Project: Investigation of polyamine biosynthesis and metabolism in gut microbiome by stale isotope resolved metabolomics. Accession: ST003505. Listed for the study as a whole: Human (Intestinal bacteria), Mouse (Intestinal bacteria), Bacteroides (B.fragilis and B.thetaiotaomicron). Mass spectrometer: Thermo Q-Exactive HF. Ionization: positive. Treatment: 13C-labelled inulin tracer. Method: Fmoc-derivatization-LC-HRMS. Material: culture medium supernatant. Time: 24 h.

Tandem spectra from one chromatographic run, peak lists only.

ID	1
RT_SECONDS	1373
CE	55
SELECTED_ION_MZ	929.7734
# Peak m/z	rel. int.
625.6583	999
178.0307	855
422.8439	827
73.0732	741
END

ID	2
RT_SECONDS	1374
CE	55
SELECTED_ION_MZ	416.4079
# Peak m/z	rel. int.
360.9909	999
183.1501	977
243.7983	908
208.1967	878
379.8348	858
267.0225	837
111.0524	735
57.9382	672
62.9873	660
END

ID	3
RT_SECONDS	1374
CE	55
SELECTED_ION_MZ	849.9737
# Peak m/z	rel. int.
370.8829	999
530.0131	983
403.3311	935
406.8735	844
END

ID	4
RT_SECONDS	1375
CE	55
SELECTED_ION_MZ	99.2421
# Peak m/z	rel. int.
57.9251	999
79.8811	965
73.8316	924
52.4527	835
52.8095	825
52.0092	790
END

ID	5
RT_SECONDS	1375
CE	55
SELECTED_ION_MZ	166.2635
# Peak m/z	rel. int.
119.0290	999
87.9437	844
59.0401	815
61.9145	776
END

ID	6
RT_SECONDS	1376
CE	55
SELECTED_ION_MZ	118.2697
# Peak m/z	rel. int.
100.1058	999
63.1126	935
76.9008	934
END

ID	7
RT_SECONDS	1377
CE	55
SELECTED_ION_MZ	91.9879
# Peak m/z	rel. int.
84.7635	999
67.7095	846
END

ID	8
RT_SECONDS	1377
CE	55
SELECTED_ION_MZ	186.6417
# Peak m/z	rel. int.
116.9957	999
126.7795	776
176.0353	776
100.5876	740
53.8644	707
95.7675	707
END

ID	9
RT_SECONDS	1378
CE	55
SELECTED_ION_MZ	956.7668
# Peak m/z	rel. int.
581.6510	999
383.2746	919
89.0678	915
464.4340	866
423.1490	852
208.2260	826
84.9869	797
END

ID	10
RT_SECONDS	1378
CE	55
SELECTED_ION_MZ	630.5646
# Peak m/z	rel. int.
189.1162	999
345.2214	968
311.2039	937
156.8963	933
312.8596	929
189.1315	899
135.9890	880
311.7022	873
END

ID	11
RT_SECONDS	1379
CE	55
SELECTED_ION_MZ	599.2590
# Peak m/z	rel. int.
272.3219	999
160.8933	911
158.9943	856
131.8217	828
END

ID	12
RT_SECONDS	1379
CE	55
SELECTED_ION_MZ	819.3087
# Peak m/z	rel. int.
259.8760	999
776.3444	926
336.7206	884
573.2274	840
277.0548	791
122.8589	742
END

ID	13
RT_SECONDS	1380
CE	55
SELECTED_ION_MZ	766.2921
# Peak m/z	rel. int.
652.6877	999
70.9137	987
255.2233	959
562.2816	919
100.9812	846
57.0082	771
END

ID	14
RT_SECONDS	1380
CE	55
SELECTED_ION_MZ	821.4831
# Peak m/z	rel. int.
545.9225	999
497.4285	877
379.4657	866
282.3402	831
738.7025	804
114.0143	717
81.8730	664
58.9394	624
END

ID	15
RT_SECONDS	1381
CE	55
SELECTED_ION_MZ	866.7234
# Peak m/z	rel. int.
251.6167	999
478.5488	924
312.3319	894
183.4519	860
134.6530	838
200.0798	791
113.5676	735
END

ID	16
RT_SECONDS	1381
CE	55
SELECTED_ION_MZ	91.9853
# Peak m/z	rel. int.
82.8158	999
74.8119	883
88.1215	826
50.0952	769
66.9440	741
59.1597	731
63.0765	687
END

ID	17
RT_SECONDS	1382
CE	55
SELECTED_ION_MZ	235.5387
# Peak m/z	rel. int.
160.8148	999
227.5328	985
207.2173	971
207.1983	970
219.3729	969
85.5660	863
53.4322	793
55.4422	764
END

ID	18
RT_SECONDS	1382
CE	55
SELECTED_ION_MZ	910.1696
# Peak m/z	rel. int.
119.0057	999
692.6115	936
849.6926	890
572.5538	859
76.8821	714
97.0948	713
END

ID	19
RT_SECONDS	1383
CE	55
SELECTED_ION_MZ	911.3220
# Peak m/z	rel. int.
394.3257	999
297.2019	969
596.8751	963
691.5722	962
379.4119	904
86.9558	877
699.5743	861
368.1991	812
178.8295	799
69.9187	669
END

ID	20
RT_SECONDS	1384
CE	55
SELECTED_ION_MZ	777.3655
# Peak m/z	rel. int.
130.6694	999
87.0589	798
END

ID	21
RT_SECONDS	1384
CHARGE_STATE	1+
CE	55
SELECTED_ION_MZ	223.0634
# Peak m/z	rel. int.
109.0173	999
67.4288	879
61.3971	877
107.5180	859
61.4298	806
62.5700	800
110.8394	772
54.4784	714
END

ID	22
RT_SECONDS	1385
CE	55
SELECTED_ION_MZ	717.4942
# Peak m/z	rel. int.
132.0271	999
189.1412	992
57.6422	963
67.5030	895
70.0603	891
79.3694	870
53.4641	807
END

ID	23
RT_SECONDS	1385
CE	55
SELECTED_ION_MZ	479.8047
# Peak m/z	rel. int.
448.8331	999
95.9983	890
174.5118	820
61.9078	810
53.5803	785
54.7155	774
93.3133	752
50.5291	650
END

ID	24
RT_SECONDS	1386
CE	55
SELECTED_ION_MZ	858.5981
# Peak m/z	rel. int.
155.2032	999
795.8002	938
380.7260	934
295.7798	919
394.9063	901
121.8793	789
END

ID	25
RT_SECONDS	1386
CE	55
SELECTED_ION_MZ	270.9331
# Peak m/z	rel. int.
166.5603	999
118.3281	984
110.1445	878
119.1701	875
90.5569	839
62.8152	831
84.7239	815
75.8592	803
90.3741	792
51.7681	783
80.8630	775
81.1402	772
55.4090	728
74.1993	680
54.8779	665
61.4819	652
END

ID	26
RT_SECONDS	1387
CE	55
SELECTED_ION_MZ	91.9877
# Peak m/z	rel. int.
52.8025	999
68.5796	955
89.0909	946
54.2248	838
63.2766	826
54.4132	825
61.7741	791
END

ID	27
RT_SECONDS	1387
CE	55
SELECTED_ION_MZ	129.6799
# Peak m/z	rel. int.
86.5206	999
55.5873	693
END

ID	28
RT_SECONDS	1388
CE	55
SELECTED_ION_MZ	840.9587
# Peak m/z	rel. int.
742.2614	999
642.8197	983
409.6339	931
110.1701	864
125.5927	815
76.6049	784
65.9327	777
60.8126	721
104.6091	706
END

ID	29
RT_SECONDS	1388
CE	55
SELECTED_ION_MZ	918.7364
# Peak m/z	rel. int.
657.6556	999
347.1574	903
340.1134	880
79.4000	801
73.4449	780
115.3807	767
64.4530	740
END

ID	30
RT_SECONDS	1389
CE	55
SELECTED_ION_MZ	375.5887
# Peak m/z	rel. int.
160.7038	999
91.8250	991
191.3935	970
104.9825	919
151.3936	904
69.1363	890
52.0696	890
66.5775	879
55.9932	740
END
